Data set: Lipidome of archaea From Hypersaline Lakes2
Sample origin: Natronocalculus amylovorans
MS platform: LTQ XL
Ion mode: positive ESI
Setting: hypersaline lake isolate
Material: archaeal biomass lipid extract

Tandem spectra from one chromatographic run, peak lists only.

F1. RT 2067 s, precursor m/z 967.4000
Masse 230.9821 Int. 58
Masse 248.9333 Int. 413
Masse 585.1880 Int. 37
Masse 589.0728 Int. 34
Masse 603.1201 Int. 127
Masse 621.0229 Int. 54
Masse 933.2830 Int. 279
Masse 934.3309 Int. 191
Masse 935.2701 Int. 515
Masse 936.2641 Int. 203
Masse 947.3235 Int. 709
Masse 948.4514 Int. 536
Masse 949.2492 Int. 1000
Masse 950.2516 Int. 415

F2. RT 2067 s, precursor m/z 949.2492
Masse 230.9056 Int. 177
Masse 248.9158 Int. 876
Masse 337.2762 Int. 104
Masse 343.2858 Int. 77
Masse 401.2208 Int. 378
Masse 402.2430 Int. 115
Masse 403.2535 Int. 391
Masse 435.0840 Int. 136
Masse 529.0425 Int. 282
Masse 585.1013 Int. 1000
Masse 586.1147 Int. 212
Masse 603.0182 Int. 647
Masse 603.9874 Int. 107
Masse 672.9205 Int. 110

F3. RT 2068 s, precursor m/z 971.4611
Masse 230.8630 Int. 45
Masse 248.9777 Int. 306
Masse 603.0569 Int. 22
Masse 803.2847 Int. 27
Masse 937.3085 Int. 153
Masse 938.4703 Int. 128
Masse 939.3045 Int. 400
Masse 940.2801 Int. 181
Masse 951.2451 Int. 391
Masse 952.3479 Int. 258
Masse 953.2588 Int. 1000
Masse 954.2600 Int. 431

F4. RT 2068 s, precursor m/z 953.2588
Masse 230.7792 Int. 223
Masse 248.9080 Int. 1000
Masse 337.2948 Int. 99
Masse 407.3602 Int. 91
Masse 435.0548 Int. 87
Masse 529.0267 Int. 369
Masse 530.0817 Int. 68
Masse 585.1423 Int. 535
Masse 586.1830 Int. 143
Masse 598.9969 Int. 213
Masse 603.0606 Int. 384
Masse 604.2481 Int. 99
Masse 655.0520 Int. 122
Masse 673.1584 Int. 81

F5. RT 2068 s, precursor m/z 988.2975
Masse 270.8672 Int. 394
Masse 740.6800 Int. 107
Masse 741.4799 Int. 185
Masse 819.3979 Int. 129
Masse 820.6127 Int. 150
Masse 821.4262 Int. 244
Masse 822.3421 Int. 155
Masse 877.4783 Int. 126
Masse 955.3400 Int. 173
Masse 957.3687 Int. 327
Masse 969.3209 Int. 190
Masse 970.3784 Int. 139
Masse 971.3013 Int. 163
Masse 988.2836 Int. 1000

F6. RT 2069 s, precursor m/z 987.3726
Masse 270.9652 Int. 1000
Masse 739.4538 Int. 619
Masse 740.5623 Int. 331
Masse 741.4714 Int. 450
Masse 819.3754 Int. 931
Masse 820.4688 Int. 422
Masse 821.3983 Int. 620
Masse 875.5279 Int. 358
Masse 877.3918 Int. 273
Masse 955.4109 Int. 726
Masse 956.3047 Int. 424
Masse 957.3455 Int. 485
Masse 969.3196 Int. 485
Masse 971.4280 Int. 301

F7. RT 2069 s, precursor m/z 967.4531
Masse 230.8773 Int. 64
Masse 248.9636 Int. 431
Masse 585.1232 Int. 48
Masse 589.1040 Int. 32
Masse 603.1738 Int. 116
Masse 621.0377 Int. 68
Masse 933.2756 Int. 442
Masse 934.4450 Int. 288
Masse 935.2590 Int. 434
Masse 936.3317 Int. 254
Masse 947.2922 Int. 834
Masse 948.4042 Int. 696
Masse 949.2598 Int. 1000
Masse 950.2708 Int. 473

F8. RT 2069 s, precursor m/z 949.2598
Masse 230.9396 Int. 170
Masse 248.8783 Int. 972
Masse 337.1942 Int. 102
Masse 345.3107 Int. 109
Masse 401.2061 Int. 447
Masse 402.2066 Int. 108
Masse 403.3171 Int. 389
Masse 435.1744 Int. 148
Masse 529.1577 Int. 226
Masse 571.3255 Int. 102
Masse 585.1458 Int. 1000
Masse 586.1521 Int. 207
Masse 603.0212 Int. 912
Masse 603.9683 Int. 262

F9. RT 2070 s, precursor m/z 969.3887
Masse 230.9659 Int. 53
Masse 248.8163 Int. 476
Masse 585.1587 Int. 33
Masse 603.0507 Int. 72
Masse 934.2065 Int. 81
Masse 935.3582 Int. 443
Masse 936.4382 Int. 252
Masse 937.2330 Int. 305
Masse 938.3609 Int. 140
Masse 948.1983 Int. 164
Masse 949.3250 Int. 1000
Masse 950.3887 Int. 648
Masse 951.2520 Int. 736
Masse 952.2061 Int. 311

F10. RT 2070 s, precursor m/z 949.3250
Masse 230.8695 Int. 163
Masse 248.9038 Int. 1000
Masse 337.1870 Int. 93
Masse 403.2385 Int. 409
Masse 404.4481 Int. 112
Masse 435.1897 Int. 74
Masse 529.1110 Int. 150
Masse 585.0298 Int. 554
Masse 586.1627 Int. 207
Masse 587.2357 Int. 73
Masse 603.1216 Int. 374
Masse 604.0750 Int. 153
Masse 673.1832 Int. 70
Masse 701.4598 Int. 106

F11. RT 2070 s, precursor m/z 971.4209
Masse 230.8461 Int. 55
Masse 248.9427 Int. 364
Masse 603.1491 Int. 28
Masse 803.2545 Int. 32
Masse 937.2248 Int. 243
Masse 938.5048 Int. 148
Masse 939.2975 Int. 414
Masse 940.3774 Int. 185
Masse 950.4880 Int. 66
Masse 951.3574 Int. 483
Masse 952.3809 Int. 323
Masse 953.2283 Int. 1000
Masse 954.2692 Int. 443

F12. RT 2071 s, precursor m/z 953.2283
Masse 230.8842 Int. 165
Masse 248.9260 Int. 1000
Masse 337.1964 Int. 187
Masse 405.2931 Int. 102
Masse 407.2709 Int. 83
Masse 449.1448 Int. 82
Masse 529.0557 Int. 344
Masse 585.1426 Int. 569
Masse 586.1076 Int. 189
Masse 599.2166 Int. 243
Masse 603.0378 Int. 440
Masse 604.0961 Int. 99
Masse 655.2728 Int. 128
Masse 673.1339 Int. 110

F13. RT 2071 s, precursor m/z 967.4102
Masse 230.9594 Int. 70
Masse 248.8301 Int. 455
Masse 585.1191 Int. 43
Masse 603.0949 Int. 113
Masse 604.0783 Int. 49
Masse 621.0326 Int. 49
Masse 933.2590 Int. 418
Masse 934.2121 Int. 257
Masse 935.2385 Int. 437
Masse 936.3149 Int. 162
Masse 947.2629 Int. 860
Masse 948.2167 Int. 513
Masse 949.2385 Int. 1000
Masse 950.2473 Int. 362

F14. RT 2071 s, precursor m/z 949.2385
Masse 230.9533 Int. 247
Masse 248.9679 Int. 1000
Masse 337.0850 Int. 129
Masse 345.2112 Int. 121
Masse 401.2095 Int. 574
Masse 402.2296 Int. 180
Masse 403.1901 Int. 214
Masse 435.2014 Int. 139
Masse 529.0325 Int. 211
Masse 585.0937 Int. 943
Masse 586.1928 Int. 255
Masse 603.0599 Int. 727
Masse 604.0471 Int. 148
Masse 673.1128 Int. 108

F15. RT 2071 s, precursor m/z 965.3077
Masse 230.8022 Int. 23
Masse 248.9882 Int. 211
Masse 585.0983 Int. 38
Masse 589.0255 Int. 30
Masse 603.0555 Int. 95
Masse 621.0640 Int. 58
Masse 797.2836 Int. 22
Masse 933.2373 Int. 463
Masse 934.2998 Int. 146
Masse 947.2462 Int. 1000
Masse 948.3054 Int. 317

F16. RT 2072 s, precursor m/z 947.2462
Masse 230.9242 Int. 131
Masse 248.9547 Int. 793
Masse 337.2469 Int. 79
Masse 343.2980 Int. 101
Masse 345.2390 Int. 130
Masse 401.2116 Int. 843
Masse 402.3079 Int. 93
Masse 435.1402 Int. 100
Masse 529.0997 Int. 169
Masse 585.0928 Int. 1000
Masse 586.2012 Int. 195
Masse 603.0627 Int. 768
Masse 603.9672 Int. 137
Masse 699.3814 Int. 233

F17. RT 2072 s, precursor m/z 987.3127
Masse 270.9103 Int. 1000
Masse 739.4520 Int. 451
Masse 740.4769 Int. 331
Masse 741.4329 Int. 408
Masse 819.4139 Int. 605
Masse 820.5666 Int. 521
Masse 821.3832 Int. 571
Masse 877.4927 Int. 333
Masse 955.3860 Int. 718
Masse 956.3086 Int. 449
Masse 957.2919 Int. 622
Masse 969.3901 Int. 459
Masse 970.4752 Int. 260
Masse 971.3404 Int. 338

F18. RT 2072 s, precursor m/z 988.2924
Masse 270.9418 Int. 961
Masse 457.2048 Int. 190
Masse 739.4573 Int. 445
Masse 740.4208 Int. 197
Masse 819.3461 Int. 1000
Masse 820.3354 Int. 489
Masse 821.4230 Int. 379
Masse 875.4882 Int. 274
Masse 955.2529 Int. 938
Masse 956.3567 Int. 522
Masse 957.3718 Int. 292
Masse 969.2870 Int. 385
Masse 970.4331 Int. 204
Masse 971.4222 Int. 205

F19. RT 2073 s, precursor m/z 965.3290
Masse 230.9576 Int. 27
Masse 248.8981 Int. 216
Masse 401.3107 Int. 27
Masse 585.0435 Int. 41
Masse 589.1467 Int. 29
Masse 603.0856 Int. 107
Masse 621.0901 Int. 58
Masse 797.1728 Int. 29
Masse 933.3287 Int. 485
Masse 934.2229 Int. 145
Masse 947.2366 Int. 1000
Masse 948.1665 Int. 371

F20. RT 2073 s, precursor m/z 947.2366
Masse 230.9359 Int. 106
Masse 248.8239 Int. 742
Masse 343.1313 Int. 99
Masse 345.2939 Int. 195
Masse 401.2429 Int. 951
Masse 402.2602 Int. 160
Masse 435.2175 Int. 112
Masse 449.2518 Int. 120
Masse 529.1192 Int. 188
Masse 585.0634 Int. 1000
Masse 586.1375 Int. 174
Masse 603.0288 Int. 772
Masse 649.1760 Int. 103
Masse 699.4247 Int. 220

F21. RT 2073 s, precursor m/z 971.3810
Masse 230.8459 Int. 69
Masse 248.9609 Int. 432
Masse 603.0080 Int. 36
Masse 803.3844 Int. 33
Masse 936.2200 Int. 113
Masse 937.2189 Int. 331
Masse 938.5067 Int. 195
Masse 939.3660 Int. 445
Masse 940.3292 Int. 157
Masse 950.2286 Int. 260
Masse 951.1946 Int. 690
Masse 952.4429 Int. 529
Masse 953.2884 Int. 1000
Masse 954.1834 Int. 396

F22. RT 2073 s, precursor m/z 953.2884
Masse 230.8840 Int. 166
Masse 248.8207 Int. 1000
Masse 337.2333 Int. 146
Masse 405.3726 Int. 141
Masse 407.2646 Int. 130
Masse 435.2610 Int. 59
Masse 529.1534 Int. 251
Masse 571.1970 Int. 71
Masse 585.1133 Int. 417
Masse 586.1154 Int. 136
Masse 599.0496 Int. 153
Masse 603.0285 Int. 391
Masse 604.0956 Int. 150
Masse 655.1962 Int. 91

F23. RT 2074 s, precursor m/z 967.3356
Masse 230.8383 Int. 55
Masse 248.9093 Int. 370
Masse 585.0936 Int. 45
Masse 603.1229 Int. 126
Masse 604.1888 Int. 34
Masse 621.1150 Int. 78
Masse 933.2064 Int. 468
Masse 934.3480 Int. 285
Masse 935.3054 Int. 306
Masse 936.2175 Int. 104
Masse 947.1955 Int. 1000
Masse 948.3539 Int. 681
Masse 949.2831 Int. 699
Masse 950.2769 Int. 216

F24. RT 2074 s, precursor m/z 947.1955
Masse 230.8661 Int. 160
Masse 248.8826 Int. 707
Masse 345.2928 Int. 126
Masse 401.2403 Int. 731
Masse 402.2789 Int. 149
Masse 435.2109 Int. 97
Masse 528.9854 Int. 194
Masse 585.1133 Int. 1000
Masse 586.2040 Int. 157
Masse 603.0854 Int. 628
Masse 604.1603 Int. 137
Masse 649.1089 Int. 139
Masse 699.3950 Int. 130
Masse 700.6341 Int. 95

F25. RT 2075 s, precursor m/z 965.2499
Masse 230.9204 Int. 31
Masse 248.8997 Int. 197
Masse 401.2947 Int. 23
Masse 585.1336 Int. 33
Masse 589.1052 Int. 27
Masse 603.0430 Int. 107
Masse 621.1266 Int. 49
Masse 797.2405 Int. 21
Masse 933.2332 Int. 438
Masse 934.3299 Int. 146
Masse 947.2316 Int. 1000
Masse 948.2212 Int. 345

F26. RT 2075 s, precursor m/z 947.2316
Masse 230.9430 Int. 126
Masse 248.9765 Int. 793
Masse 343.2328 Int. 120
Masse 345.0433 Int. 189
Masse 401.1826 Int. 982
Masse 402.2043 Int. 202
Masse 435.2142 Int. 138
Masse 529.0224 Int. 212
Masse 585.0239 Int. 1000
Masse 586.1902 Int. 146
Masse 593.2519 Int. 113
Masse 603.0363 Int. 906
Masse 603.9846 Int. 110
Masse 699.4091 Int. 238

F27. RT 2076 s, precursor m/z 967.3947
Masse 230.9105 Int. 67
Masse 248.8902 Int. 366
Masse 585.0299 Int. 40
Masse 603.0543 Int. 128
Masse 604.0977 Int. 31
Masse 620.9960 Int. 75
Masse 933.2947 Int. 422
Masse 934.2722 Int. 233
Masse 935.2999 Int. 300
Masse 936.3734 Int. 70
Masse 947.2230 Int. 1000
Masse 948.2449 Int. 551
Masse 949.2764 Int. 610
Masse 950.2678 Int. 221

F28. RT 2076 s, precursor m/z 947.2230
Masse 230.9481 Int. 132
Masse 248.9713 Int. 670
Masse 343.2692 Int. 111
Masse 345.3625 Int. 214
Masse 401.1750 Int. 754
Masse 402.3006 Int. 194
Masse 528.9537 Int. 178
Masse 571.0463 Int. 126
Masse 585.0504 Int. 1000
Masse 586.2272 Int. 188
Masse 603.0106 Int. 789
Masse 604.1036 Int. 231
Masse 649.3096 Int. 141
Masse 699.4628 Int. 174

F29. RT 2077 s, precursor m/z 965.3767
Masse 230.8307 Int. 34
Masse 248.8867 Int. 216
Masse 585.0710 Int. 41
Masse 589.0807 Int. 32
Masse 602.9535 Int. 94
Masse 604.0738 Int. 20
Masse 621.0367 Int. 60
Masse 797.1805 Int. 23
Masse 933.1873 Int. 439
Masse 934.2997 Int. 179
Masse 947.1476 Int. 1000
Masse 948.2319 Int. 395

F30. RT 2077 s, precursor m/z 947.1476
Masse 230.9415 Int. 141
Masse 248.9276 Int. 859
Masse 343.2609 Int. 123
Masse 345.2779 Int. 116
Masse 401.2396 Int. 812
Masse 402.1808 Int. 130
Masse 435.1175 Int. 108
Masse 529.0433 Int. 183
Masse 585.0302 Int. 1000
Masse 586.2217 Int. 186
Masse 603.0361 Int. 806
Masse 604.0999 Int. 106
Masse 699.3983 Int. 200
Masse 700.3847 Int. 84

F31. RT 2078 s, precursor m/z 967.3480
Masse 230.9821 Int. 63
Masse 248.8717 Int. 334
Masse 589.0781 Int. 32
Masse 603.0512 Int. 113
Masse 604.0685 Int. 30
Masse 621.0522 Int. 61
Masse 933.2026 Int. 425
Masse 934.1924 Int. 220
Masse 935.3069 Int. 245
Masse 936.3059 Int. 83
Masse 947.1476 Int. 1000
Masse 948.2275 Int. 553
Masse 949.2663 Int. 548
Masse 950.2130 Int. 198

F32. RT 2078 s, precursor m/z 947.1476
Masse 230.9754 Int. 187
Masse 248.8042 Int. 795
Masse 343.2788 Int. 128
Masse 345.2004 Int. 133
Masse 401.2288 Int. 832
Masse 402.2660 Int. 188
Masse 435.1597 Int. 123
Masse 529.1165 Int. 195
Masse 585.1861 Int. 1000
Masse 586.1568 Int. 166
Masse 603.0491 Int. 784
Masse 603.9258 Int. 128
Masse 649.0047 Int. 106
Masse 699.4461 Int. 219

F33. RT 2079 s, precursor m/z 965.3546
Masse 230.8505 Int. 34
Masse 248.8653 Int. 237
Masse 401.2212 Int. 22
Masse 585.0649 Int. 37
Masse 589.1389 Int. 28
Masse 603.0750 Int. 76
Masse 621.0775 Int. 49
Masse 797.1598 Int. 35
Masse 933.2519 Int. 477
Masse 934.2536 Int. 190
Masse 947.2637 Int. 1000
Masse 948.1769 Int. 422

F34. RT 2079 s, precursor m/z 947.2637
Masse 216.9297 Int. 107
Masse 231.0059 Int. 218
Masse 248.9983 Int. 711
Masse 345.1133 Int. 179
Masse 401.1570 Int. 983
Masse 402.2773 Int. 218
Masse 435.0863 Int. 117
Masse 528.9184 Int. 227
Masse 585.0603 Int. 1000
Masse 586.1468 Int. 201
Masse 603.0172 Int. 830
Masse 604.0671 Int. 131
Masse 649.2008 Int. 106
Masse 699.3603 Int. 219

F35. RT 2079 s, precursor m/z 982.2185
Masse 385.3509 Int. 55
Masse 677.4586 Int. 53
Masse 686.3135 Int. 168
Masse 708.8597 Int. 108
Masse 734.2208 Int. 85
Masse 792.4621 Int. 51
Masse 888.7316 Int. 57
Masse 947.3572 Int. 85
Masse 952.5518 Int. 62
Masse 961.5146 Int. 71
Masse 963.4251 Int. 93
Masse 964.1873 Int. 70
Masse 965.3902 Int. 1000
Masse 979.5500 Int. 112

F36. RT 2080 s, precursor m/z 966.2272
Masse 230.9473 Int. 31
Masse 248.9620 Int. 172
Masse 402.1902 Int. 23
Masse 589.1381 Int. 21
Masse 603.0671 Int. 81
Masse 604.1546 Int. 38
Masse 621.1069 Int. 46
Masse 622.1320 Int. 23
Masse 798.3287 Int. 29
Masse 933.1865 Int. 140
Masse 934.2568 Int. 505
Masse 947.2986 Int. 341
Masse 948.2912 Int. 1000

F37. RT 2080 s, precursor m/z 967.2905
Masse 230.8558 Int. 48
Masse 248.9242 Int. 362
Masse 585.1829 Int. 43
Masse 602.9648 Int. 114
Masse 604.1415 Int. 44
Masse 621.0446 Int. 62
Masse 933.2009 Int. 452
Masse 934.2754 Int. 249
Masse 935.2682 Int. 245
Masse 936.2432 Int. 49
Masse 947.1633 Int. 1000
Masse 948.2173 Int. 542
Masse 949.2496 Int. 507
Masse 950.2249 Int. 123

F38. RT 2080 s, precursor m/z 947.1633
Masse 230.8818 Int. 159
Masse 248.8845 Int. 763
Masse 343.1370 Int. 146
Masse 345.2210 Int. 136
Masse 401.1660 Int. 985
Masse 402.1096 Int. 181
Masse 435.1829 Int. 102
Masse 529.0100 Int. 280
Masse 585.1370 Int. 1000
Masse 586.1911 Int. 227
Masse 593.0871 Int. 102
Masse 603.1125 Int. 847
Masse 604.1194 Int. 135
Masse 699.3234 Int. 102

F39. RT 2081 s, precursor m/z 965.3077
Masse 230.9167 Int. 24
Masse 248.8642 Int. 210
Masse 401.2883 Int. 20
Masse 585.0605 Int. 37
Masse 589.0402 Int. 27
Masse 602.9787 Int. 113
Masse 620.9899 Int. 54
Masse 797.3066 Int. 30
Masse 933.2551 Int. 448
Masse 934.2034 Int. 194
Masse 947.2088 Int. 1000
Masse 948.2518 Int. 342

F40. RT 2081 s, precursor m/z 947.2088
Masse 230.8930 Int. 208
Masse 248.9097 Int. 846
Masse 337.2086 Int. 117
Masse 343.2833 Int. 130
Masse 345.1310 Int. 140
Masse 401.1875 Int. 925
Masse 402.3246 Int. 150
Masse 435.1429 Int. 111
Masse 528.9810 Int. 216
Masse 585.1090 Int. 1000
Masse 586.1340 Int. 192
Masse 603.0369 Int. 794
Masse 649.1152 Int. 114
Masse 699.3398 Int. 228

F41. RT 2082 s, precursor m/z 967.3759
Masse 230.8898 Int. 45
Masse 248.8937 Int. 299
Masse 585.1391 Int. 36
Masse 603.1238 Int. 104
Masse 604.0435 Int. 26
Masse 621.0263 Int. 59
Masse 933.3010 Int. 479
Masse 934.2158 Int. 241
Masse 935.2348 Int. 194
Masse 936.3337 Int. 61
Masse 947.2755 Int. 1000
Masse 948.2546 Int. 543
Masse 949.1838 Int. 390
Masse 950.2719 Int. 135

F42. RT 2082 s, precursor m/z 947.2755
Masse 230.9171 Int. 159
Masse 248.9354 Int. 832
Masse 343.2416 Int. 115
Masse 345.1724 Int. 202
Masse 401.2438 Int. 811
Masse 402.2499 Int. 174
Masse 435.1400 Int. 112
Masse 528.9626 Int. 151
Masse 585.1065 Int. 1000
Masse 586.0966 Int. 267
Masse 603.1258 Int. 797
Masse 604.1892 Int. 175
Masse 699.4210 Int. 259
Masse 700.4839 Int. 128

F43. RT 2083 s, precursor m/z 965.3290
Masse 230.8550 Int. 32
Masse 248.9109 Int. 210
Masse 585.1035 Int. 39
Masse 589.1551 Int. 28
Masse 603.0613 Int. 96
Masse 621.0986 Int. 53
Masse 933.2713 Int. 447
Masse 934.3564 Int. 168
Masse 947.2943 Int. 1000
Masse 948.2883 Int. 333

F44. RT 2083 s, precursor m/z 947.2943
Masse 230.7966 Int. 157
Masse 248.8888 Int. 800
Masse 337.2917 Int. 102
Masse 343.2115 Int. 102
Masse 345.0524 Int. 199
Masse 401.1695 Int. 822
Masse 435.1791 Int. 114
Masse 528.9537 Int. 159
Masse 585.1124 Int. 1000
Masse 586.1594 Int. 152
Masse 593.0630 Int. 96
Masse 603.1019 Int. 739
Masse 649.1412 Int. 104
Masse 699.3502 Int. 239

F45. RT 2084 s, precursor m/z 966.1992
Masse 230.9667 Int. 39
Masse 248.9472 Int. 255
Masse 585.1695 Int. 50
Masse 589.1724 Int. 39
Masse 603.1409 Int. 119
Masse 604.0943 Int. 49
Masse 621.1279 Int. 65
Masse 622.0472 Int. 26
Masse 798.2204 Int. 33
Masse 933.2325 Int. 410
Masse 934.3260 Int. 475
Masse 947.2083 Int. 858
Masse 948.2590 Int. 1000

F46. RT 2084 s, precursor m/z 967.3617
Masse 230.9114 Int. 46
Masse 248.9204 Int. 341
Masse 585.1162 Int. 33
Masse 588.9977 Int. 33
Masse 603.0485 Int. 104
Masse 621.0141 Int. 82
Masse 933.2378 Int. 485
Masse 934.2200 Int. 278
Masse 935.2911 Int. 195
Masse 936.2910 Int. 60
Masse 947.1628 Int. 1000
Masse 948.2368 Int. 624
Masse 949.2832 Int. 403
Masse 950.1868 Int. 113

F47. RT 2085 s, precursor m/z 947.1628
Masse 230.9680 Int. 148
Masse 248.8912 Int. 922
Masse 343.2636 Int. 145
Masse 345.2112 Int. 179
Masse 401.2509 Int. 887
Masse 402.2454 Int. 253
Masse 435.1688 Int. 154
Masse 529.0585 Int. 216
Masse 585.1339 Int. 1000
Masse 586.0195 Int. 231
Masse 602.9920 Int. 939
Masse 604.1377 Int. 187
Masse 699.3368 Int. 255
Masse 700.4178 Int. 118

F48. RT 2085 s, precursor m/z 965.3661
Masse 230.8293 Int. 37
Masse 248.8883 Int. 233
Masse 401.3116 Int. 24
Masse 585.1077 Int. 33
Masse 589.0237 Int. 30
Masse 603.0091 Int. 91
Masse 604.1272 Int. 20
Masse 620.9439 Int. 53
Masse 797.3594 Int. 34
Masse 933.2972 Int. 465
Masse 934.3016 Int. 155
Masse 947.2158 Int. 1000
Masse 948.2818 Int. 403

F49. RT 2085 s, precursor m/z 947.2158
Masse 230.9839 Int. 116
Masse 248.8840 Int. 751
Masse 343.3174 Int. 115
Masse 345.3124 Int. 195
Masse 401.1772 Int. 905
Masse 402.3626 Int. 127
Masse 435.1273 Int. 138
Masse 529.0778 Int. 238
Masse 571.2070 Int. 119
Masse 585.1065 Int. 1000
Masse 586.1321 Int. 203
Masse 603.0721 Int. 706
Masse 649.1143 Int. 102
Masse 699.3049 Int. 140

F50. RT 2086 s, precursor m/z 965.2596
Masse 230.7982 Int. 31
Masse 248.9776 Int. 182
Masse 585.1095 Int. 28
Masse 589.0367 Int. 26
Masse 603.0294 Int. 81
Masse 604.1793 Int. 22
Masse 621.0884 Int. 52
Masse 797.1539 Int. 40
Masse 933.1292 Int. 385
Masse 934.2139 Int. 186
Masse 947.1744 Int. 1000
Masse 948.2033 Int. 330

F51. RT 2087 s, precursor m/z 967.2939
Masse 230.9053 Int. 43
Masse 248.8876 Int. 322
Masse 585.1677 Int. 38
Masse 603.1122 Int. 92
Masse 604.0590 Int. 34
Masse 621.0035 Int. 64
Masse 933.2943 Int. 457
Masse 934.2170 Int. 247
Masse 935.2305 Int. 138
Masse 936.2635 Int. 42
Masse 947.2822 Int. 1000
Masse 948.2507 Int. 577
Masse 949.1838 Int. 318
Masse 950.3223 Int. 76

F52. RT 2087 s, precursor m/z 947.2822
Masse 217.0607 Int. 116
Masse 248.9422 Int. 858
Masse 343.0528 Int. 142
Masse 345.2054 Int. 197
Masse 401.1655 Int. 1000
Masse 402.2360 Int. 275
Masse 435.2429 Int. 125
Masse 529.1114 Int. 225
Masse 585.1151 Int. 944
Masse 586.1032 Int. 224
Masse 603.0142 Int. 966
Masse 604.1049 Int. 219
Masse 649.1627 Int. 114
Masse 699.6254 Int. 169

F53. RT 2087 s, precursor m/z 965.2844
Masse 230.8412 Int. 35
Masse 248.8259 Int. 209
Masse 585.1036 Int. 30
Masse 589.0215 Int. 29
Masse 602.9624 Int. 81
Masse 604.1617 Int. 22
Masse 621.0309 Int. 48
Masse 797.3345 Int. 28
Masse 933.2043 Int. 440
Masse 934.2504 Int. 186
Masse 947.2016 Int. 1000
Masse 948.2061 Int. 347

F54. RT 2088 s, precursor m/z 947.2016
Masse 230.8990 Int. 162
Masse 248.8185 Int. 900
Masse 345.2658 Int. 84
Masse 401.2157 Int. 1000
Masse 402.2751 Int. 148
Masse 435.1572 Int. 130
Masse 529.0120 Int. 247
Masse 585.0366 Int. 926
Masse 586.1776 Int. 225
Masse 602.9721 Int. 806
Masse 604.1114 Int. 170
Masse 649.2557 Int. 87
Masse 699.3961 Int. 150
Masse 700.3010 Int. 107

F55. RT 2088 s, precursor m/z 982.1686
Masse 241.2382 Int. 160
Masse 249.1971 Int. 428
Masse 429.7534 Int. 173
Masse 589.1913 Int. 211
Masse 603.3784 Int. 129
Masse 735.6232 Int. 149
Masse 768.0078 Int. 157
Masse 796.3324 Int. 247
Masse 922.2907 Int. 394
Masse 937.5344 Int. 134
Masse 947.2415 Int. 427
Masse 948.1587 Int. 160
Masse 964.1207 Int. 241
Masse 965.3994 Int. 1000

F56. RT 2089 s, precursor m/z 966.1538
Masse 230.8686 Int. 46
Masse 248.9899 Int. 228
Masse 401.2242 Int. 22
Masse 585.0687 Int. 32
Masse 589.1834 Int. 28
Masse 603.0313 Int. 95
Masse 604.1356 Int. 37
Masse 621.0596 Int. 62
Masse 622.1354 Int. 28
Masse 933.2097 Int. 339
Masse 934.2944 Int. 419
Masse 947.1276 Int. 687
Masse 948.2492 Int. 1000

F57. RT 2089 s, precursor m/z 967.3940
Masse 230.9101 Int. 43
Masse 248.9151 Int. 304
Masse 585.1021 Int. 31
Masse 603.0377 Int. 96
Masse 604.1634 Int. 35
Masse 620.9985 Int. 70
Masse 933.2773 Int. 488
Masse 934.2552 Int. 261
Masse 935.2432 Int. 149
Masse 936.3304 Int. 42
Masse 947.2267 Int. 1000
Masse 948.2419 Int. 530
Masse 949.1984 Int. 321
Masse 950.3068 Int. 91

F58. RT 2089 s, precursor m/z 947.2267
Masse 230.9525 Int. 147
Masse 248.9101 Int. 973
Masse 343.1202 Int. 168
Masse 345.2520 Int. 280
Masse 401.2416 Int. 979
Masse 402.2076 Int. 243
Masse 449.2292 Int. 112
Masse 529.1274 Int. 241
Masse 571.2234 Int. 120
Masse 585.0775 Int. 1000
Masse 586.0601 Int. 216
Masse 602.9717 Int. 932
Masse 604.0734 Int. 192
Masse 699.4103 Int. 265

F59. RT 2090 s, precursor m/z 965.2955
Masse 230.9367 Int. 31
Masse 248.8053 Int. 222
Masse 401.3060 Int. 22
Masse 585.0858 Int. 37
Masse 589.0064 Int. 24
Masse 603.0183 Int. 95
Masse 621.0742 Int. 65
Masse 797.3111 Int. 30
Masse 933.2043 Int. 447
Masse 934.3181 Int. 161
Masse 947.2076 Int. 1000
Masse 948.1770 Int. 354

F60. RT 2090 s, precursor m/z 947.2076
Masse 230.9507 Int. 176
Masse 248.8872 Int. 1000
Masse 337.1769 Int. 97
Masse 343.2050 Int. 99
Masse 345.2385 Int. 135
Masse 401.1877 Int. 992
Masse 402.2498 Int. 176
Masse 435.1046 Int. 143
Masse 529.0914 Int. 216
Masse 585.0130 Int. 959
Masse 586.1220 Int. 187
Masse 602.9822 Int. 835
Masse 604.0710 Int. 188
Masse 699.4490 Int. 199

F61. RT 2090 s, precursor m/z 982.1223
Masse 585.8120 Int. 245
Masse 734.4703 Int. 386
Masse 824.0494 Int. 392
Masse 827.2601 Int. 395
Masse 859.2261 Int. 235
Masse 947.2778 Int. 434
Masse 948.3011 Int. 455
Masse 950.5981 Int. 280
Masse 961.3625 Int. 244
Masse 962.2620 Int. 256
Masse 964.0811 Int. 514
Masse 964.9758 Int. 1000
Masse 965.6679 Int. 479
Masse 979.3287 Int. 407

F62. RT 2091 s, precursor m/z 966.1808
Masse 230.8456 Int. 27
Masse 248.9803 Int. 221
Masse 585.1594 Int. 21
Masse 586.2238 Int. 22
Masse 603.1334 Int. 87
Masse 604.1382 Int. 33
Masse 621.0316 Int. 40
Masse 622.1199 Int. 26
Masse 798.2566 Int. 22
Masse 933.2094 Int. 192
Masse 934.2375 Int. 435
Masse 947.2312 Int. 452
Masse 948.2383 Int. 1000

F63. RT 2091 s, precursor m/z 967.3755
Masse 230.8390 Int. 45
Masse 248.8711 Int. 283
Masse 585.0498 Int. 29
Masse 603.0549 Int. 86
Masse 604.0707 Int. 27
Masse 621.0359 Int. 73
Masse 933.2130 Int. 411
Masse 934.2283 Int. 237
Masse 935.2401 Int. 132
Masse 936.3015 Int. 35
Masse 947.2681 Int. 1000
Masse 948.2581 Int. 515
Masse 949.2066 Int. 266
Masse 950.3380 Int. 84

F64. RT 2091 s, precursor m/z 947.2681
Masse 216.9156 Int. 111
Masse 230.8817 Int. 139
Masse 248.9747 Int. 827
Masse 343.2791 Int. 147
Masse 345.0790 Int. 201
Masse 401.1852 Int. 879
Masse 402.2439 Int. 206
Masse 528.9700 Int. 214
Masse 585.0374 Int. 1000
Masse 586.1227 Int. 241
Masse 593.2339 Int. 119
Masse 603.1008 Int. 872
Masse 604.1177 Int. 183
Masse 699.3845 Int. 212

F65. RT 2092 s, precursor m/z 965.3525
Masse 230.8782 Int. 27
Masse 248.9501 Int. 196
Masse 585.0867 Int. 36
Masse 589.1838 Int. 27
Masse 603.1040 Int. 90
Masse 621.1299 Int. 63
Masse 797.2424 Int. 29
Masse 933.2493 Int. 444
Masse 934.2337 Int. 189
Masse 947.2380 Int. 1000
Masse 948.2556 Int. 358

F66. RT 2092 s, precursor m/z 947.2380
Masse 230.9864 Int. 128
Masse 248.8708 Int. 791
Masse 337.1413 Int. 91
Masse 345.2585 Int. 129
Masse 401.1979 Int. 789
Masse 402.2107 Int. 207
Masse 435.2383 Int. 151
Masse 529.0108 Int. 221
Masse 585.0919 Int. 1000
Masse 586.1377 Int. 108
Masse 603.0300 Int. 720
Masse 604.0783 Int. 93
Masse 648.9089 Int. 126
Masse 699.3389 Int. 189

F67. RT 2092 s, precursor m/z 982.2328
Masse 248.8600 Int. 76
Masse 270.9854 Int. 116
Masse 453.2669 Int. 182
Masse 593.2458 Int. 250
Masse 724.1629 Int. 98
Masse 766.9985 Int. 119
Masse 945.2812 Int. 75
Masse 947.2756 Int. 357
Masse 948.1096 Int. 191
Masse 951.8638 Int. 132
Masse 962.1980 Int. 77
Masse 965.3892 Int. 1000
Masse 966.2979 Int. 118
Masse 980.6799 Int. 186

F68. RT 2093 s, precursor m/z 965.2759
Masse 230.8380 Int. 47
Masse 248.9221 Int. 260
Masse 401.2111 Int. 23
Masse 585.1094 Int. 31
Masse 589.1344 Int. 26
Masse 603.0726 Int. 116
Masse 604.0408 Int. 34
Masse 621.0319 Int. 70
Masse 797.2705 Int. 24
Masse 798.3799 Int. 22
Masse 933.2741 Int. 503
Masse 934.2033 Int. 318
Masse 947.2754 Int. 1000
Masse 948.2564 Int. 726

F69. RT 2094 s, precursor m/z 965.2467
Masse 230.8270 Int. 32
Masse 248.9160 Int. 202
Masse 435.3018 Int. 23
Masse 585.1549 Int. 34
Masse 589.2111 Int. 24
Masse 603.1046 Int. 124
Masse 621.0690 Int. 56
Masse 797.1876 Int. 27
Masse 853.1310 Int. 25
Masse 933.0821 Int. 428
Masse 934.1797 Int. 140
Masse 945.3502 Int. 25
Masse 947.1470 Int. 1000
Masse 948.2857 Int. 315

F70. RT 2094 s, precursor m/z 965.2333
Masse 230.8376 Int. 39
Masse 248.8981 Int. 216
Masse 585.0994 Int. 32
Masse 589.0637 Int. 30
Masse 603.0764 Int. 99
Masse 621.1108 Int. 58
Masse 797.1447 Int. 21
Masse 933.1796 Int. 434
Masse 934.2222 Int. 175
Masse 945.1800 Int. 28
Masse 947.2136 Int. 1000
Masse 948.2004 Int. 355

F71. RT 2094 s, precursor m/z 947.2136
Masse 230.9516 Int. 215
Masse 248.9857 Int. 737
Masse 337.2482 Int. 148
Masse 343.3592 Int. 126
Masse 345.0213 Int. 133
Masse 401.2098 Int. 760
Masse 402.2103 Int. 165
Masse 435.2137 Int. 130
Masse 529.1246 Int. 180
Masse 585.1236 Int. 1000
Masse 586.1684 Int. 169
Masse 603.0891 Int. 695
Masse 604.1585 Int. 146
Masse 699.3397 Int. 192

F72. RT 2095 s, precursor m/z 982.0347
Masse 249.0204 Int. 340
Masse 401.4078 Int. 172
Masse 643.1198 Int. 143
Masse 651.9918 Int. 128
Masse 707.1975 Int. 303
Masse 735.2388 Int. 227
Masse 749.5742 Int. 134
Masse 871.4609 Int. 155
Masse 889.4319 Int. 131
Masse 928.5264 Int. 132
Masse 947.2031 Int. 1000
Masse 964.1199 Int. 104
Masse 965.3835 Int. 949
Masse 979.8750 Int. 184

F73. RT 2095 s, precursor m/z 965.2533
Masse 231.0392 Int. 47
Masse 248.9233 Int. 208
Masse 401.2360 Int. 31
Masse 585.1700 Int. 43
Masse 602.9946 Int. 102
Masse 621.1528 Int. 80
Masse 797.2198 Int. 25
Masse 933.1876 Int. 477
Masse 934.3188 Int. 116
Masse 945.3358 Int. 24
Masse 947.1995 Int. 1000
Masse 948.2224 Int. 282

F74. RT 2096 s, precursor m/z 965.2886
Masse 230.9099 Int. 31
Masse 248.9601 Int. 235
Masse 401.1419 Int. 21
Masse 585.0840 Int. 37
Masse 589.0623 Int. 30
Masse 603.0667 Int. 80
Masse 604.1419 Int. 21
Masse 621.1693 Int. 52
Masse 797.2295 Int. 22
Masse 933.1468 Int. 413
Masse 934.2852 Int. 222
Masse 947.1513 Int. 1000
Masse 948.3160 Int. 545

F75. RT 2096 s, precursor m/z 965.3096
Masse 230.9977 Int. 33
Masse 248.8712 Int. 221
Masse 401.2913 Int. 22
Masse 585.1818 Int. 29
Masse 589.0103 Int. 30
Masse 602.9796 Int. 106
Masse 620.9805 Int. 54
Masse 797.3533 Int. 23
Masse 933.1704 Int. 465
Masse 934.2276 Int. 195
Masse 945.2239 Int. 24
Masse 947.1235 Int. 1000
Masse 948.1938 Int. 388

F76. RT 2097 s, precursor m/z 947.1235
Masse 230.9643 Int. 167
Masse 248.9788 Int. 793
Masse 337.1921 Int. 85
Masse 345.2617 Int. 129
Masse 401.1832 Int. 924
Masse 402.2375 Int. 153
Masse 435.1589 Int. 88
Masse 449.1044 Int. 114
Masse 529.0797 Int. 186
Masse 585.0655 Int. 1000
Masse 586.1516 Int. 173
Masse 603.0370 Int. 817
Masse 649.0957 Int. 85
Masse 699.4088 Int. 209

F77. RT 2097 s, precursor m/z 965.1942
Masse 230.8404 Int. 20
Masse 248.9283 Int. 154
Masse 585.0844 Int. 27
Masse 589.1713 Int. 31
Masse 603.1199 Int. 74
Masse 621.1273 Int. 56
Masse 797.2579 Int. 23
Masse 933.2364 Int. 428
Masse 934.3235 Int. 47
Masse 947.2322 Int. 1000
Masse 948.2309 Int. 103

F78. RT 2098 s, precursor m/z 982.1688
Masse 270.8650 Int. 500
Masse 522.1141 Int. 353
Masse 643.1314 Int. 521
Masse 734.3758 Int. 429
Masse 735.2769 Int. 401
Masse 815.3481 Int. 623
Masse 854.9763 Int. 397
Masse 872.6036 Int. 393
Masse 947.2385 Int. 1000
Masse 951.2065 Int. 522
Masse 963.2416 Int. 655
Masse 964.2884 Int. 368
Masse 965.1819 Int. 908
Masse 965.7869 Int. 359

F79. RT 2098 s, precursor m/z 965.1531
Masse 230.9496 Int. 22
Masse 248.9258 Int. 188
Masse 571.1499 Int. 24
Masse 585.1425 Int. 33
Masse 589.0898 Int. 23
Masse 603.1390 Int. 101
Masse 621.0225 Int. 44
Masse 797.0316 Int. 23
Masse 931.3204 Int. 29
Masse 933.1765 Int. 355
Masse 934.3087 Int. 105
Masse 945.2993 Int. 51
Masse 947.1887 Int. 1000
Masse 948.3198 Int. 235

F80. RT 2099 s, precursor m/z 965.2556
Masse 230.8735 Int. 38
Masse 248.8873 Int. 262
Masse 401.1929 Int. 31
Masse 585.1520 Int. 47
Masse 589.1163 Int. 36
Masse 603.0620 Int. 116
Masse 621.0305 Int. 55
Masse 797.3144 Int. 28
Masse 933.2673 Int. 562
Masse 934.3415 Int. 169
Masse 945.1699 Int. 36
Masse 946.6747 Int. 107
Masse 947.3405 Int. 1000
Masse 948.2236 Int. 372

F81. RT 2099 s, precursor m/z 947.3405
Masse 216.8507 Int. 117
Masse 230.8573 Int. 120
Masse 248.8990 Int. 835
Masse 343.2618 Int. 121
Masse 345.2177 Int. 218
Masse 401.2054 Int. 863
Masse 435.1624 Int. 134
Masse 528.9739 Int. 220
Masse 585.0499 Int. 1000
Masse 586.1137 Int. 165
Masse 603.0863 Int. 835
Masse 604.0962 Int. 112
Masse 649.1717 Int. 130
Masse 699.4451 Int. 196

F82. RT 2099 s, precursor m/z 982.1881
Masse 270.9991 Int. 97
Masse 401.4627 Int. 140
Masse 621.0906 Int. 89
Masse 643.0663 Int. 116
Masse 735.4514 Int. 97
Masse 777.1939 Int. 61
Masse 815.0601 Int. 63
Masse 815.7242 Int. 89
Masse 816.4311 Int. 203
Masse 852.3544 Int. 62
Masse 926.6570 Int. 86
Masse 951.2983 Int. 63
Masse 964.0190 Int. 101
Masse 965.3528 Int. 1000

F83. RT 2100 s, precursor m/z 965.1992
Masse 230.9772 Int. 35
Masse 248.8767 Int. 264
Masse 401.2563 Int. 30
Masse 453.1732 Int. 20
Masse 585.1220 Int. 41
Masse 589.0667 Int. 24
Masse 603.0211 Int. 112
Masse 604.0445 Int. 27
Masse 621.0894 Int. 68
Masse 797.2153 Int. 27
Masse 933.2133 Int. 532
Masse 934.2385 Int. 246
Masse 947.2225 Int. 1000
Masse 948.1941 Int. 543

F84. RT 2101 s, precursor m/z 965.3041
Masse 230.8752 Int. 34
Masse 248.9167 Int. 217
Masse 585.0735 Int. 38
Masse 589.1307 Int. 24
Masse 603.1072 Int. 101
Masse 621.0223 Int. 61
Masse 797.2592 Int. 30
Masse 931.1238 Int. 24
Masse 932.6661 Int. 41
Masse 933.3303 Int. 470
Masse 934.2652 Int. 164
Masse 945.2251 Int. 43
Masse 947.2304 Int. 1000
Masse 948.3030 Int. 392

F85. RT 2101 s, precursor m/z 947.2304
Masse 231.0023 Int. 156
Masse 248.8855 Int. 678
Masse 345.2127 Int. 185
Masse 401.2319 Int. 865
Masse 402.2462 Int. 123
Masse 435.1250 Int. 136
Masse 449.1249 Int. 107
Masse 529.1536 Int. 209
Masse 585.0950 Int. 1000
Masse 586.0997 Int. 139
Masse 603.0633 Int. 771
Masse 604.1035 Int. 126
Masse 649.1480 Int. 110
Masse 699.3755 Int. 187

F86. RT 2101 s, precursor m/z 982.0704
Masse 270.8740 Int. 532
Masse 453.1324 Int. 419
Masse 642.9040 Int. 919
Masse 691.5643 Int. 408
Masse 734.5947 Int. 381
Masse 735.4374 Int. 764
Masse 736.6287 Int. 581
Masse 797.3723 Int. 470
Masse 815.3724 Int. 477
Masse 816.3130 Int. 436
Masse 947.2053 Int. 588
Masse 952.0759 Int. 543
Masse 964.8400 Int. 529
Masse 965.4451 Int. 1000

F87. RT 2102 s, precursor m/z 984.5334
Masse 270.9883 Int. 30
Masse 643.1552 Int. 41
Masse 737.4081 Int. 29
Masse 817.3692 Int. 55
Masse 953.3323 Int. 50
Masse 965.1719 Int. 698
Masse 966.1647 Int. 1000
Masse 967.2726 Int. 31

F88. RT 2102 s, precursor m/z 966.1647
Masse 216.9769 Int. 23
Masse 230.9056 Int. 59
Masse 248.9733 Int. 230
Masse 585.1044 Int. 25
Masse 589.0915 Int. 42
Masse 603.0892 Int. 133
Masse 604.1492 Int. 30
Masse 621.1204 Int. 48
Masse 797.2144 Int. 25
Masse 798.3344 Int. 28
Masse 933.2595 Int. 382
Masse 934.2861 Int. 409
Masse 947.2094 Int. 820
Masse 948.2434 Int. 1000

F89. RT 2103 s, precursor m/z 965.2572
Masse 230.8543 Int. 46
Masse 248.8387 Int. 250
Masse 401.2459 Int. 27
Masse 589.0196 Int. 34
Masse 603.0817 Int. 107
Masse 621.0623 Int. 78
Masse 797.3343 Int. 34
Masse 931.3682 Int. 31
Masse 933.2178 Int. 546
Masse 934.3421 Int. 147
Masse 945.1457 Int. 61
Masse 946.3404 Int. 60
Masse 947.2092 Int. 1000
Masse 948.3398 Int. 275

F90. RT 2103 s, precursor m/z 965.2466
Masse 230.8466 Int. 25
Masse 248.8969 Int. 215
Masse 585.0298 Int. 28
Masse 589.1292 Int. 23
Masse 603.0075 Int. 82
Masse 621.0361 Int. 36
Masse 797.3781 Int. 32
Masse 933.2043 Int. 455
Masse 934.2469 Int. 77
Masse 947.1385 Int. 1000
Masse 948.2448 Int. 155

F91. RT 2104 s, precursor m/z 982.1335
Masse 248.8374 Int. 31
Masse 270.9082 Int. 44
Masse 643.2095 Int. 166
Masse 735.5469 Int. 42
Masse 736.4236 Int. 27
Masse 815.4811 Int. 90
Masse 871.4835 Int. 80
Masse 872.3264 Int. 24
Masse 945.2319 Int. 26
Masse 947.1982 Int. 35
Masse 951.3406 Int. 80
Masse 952.3809 Int. 36
Masse 965.2014 Int. 1000
Masse 966.3479 Int. 47
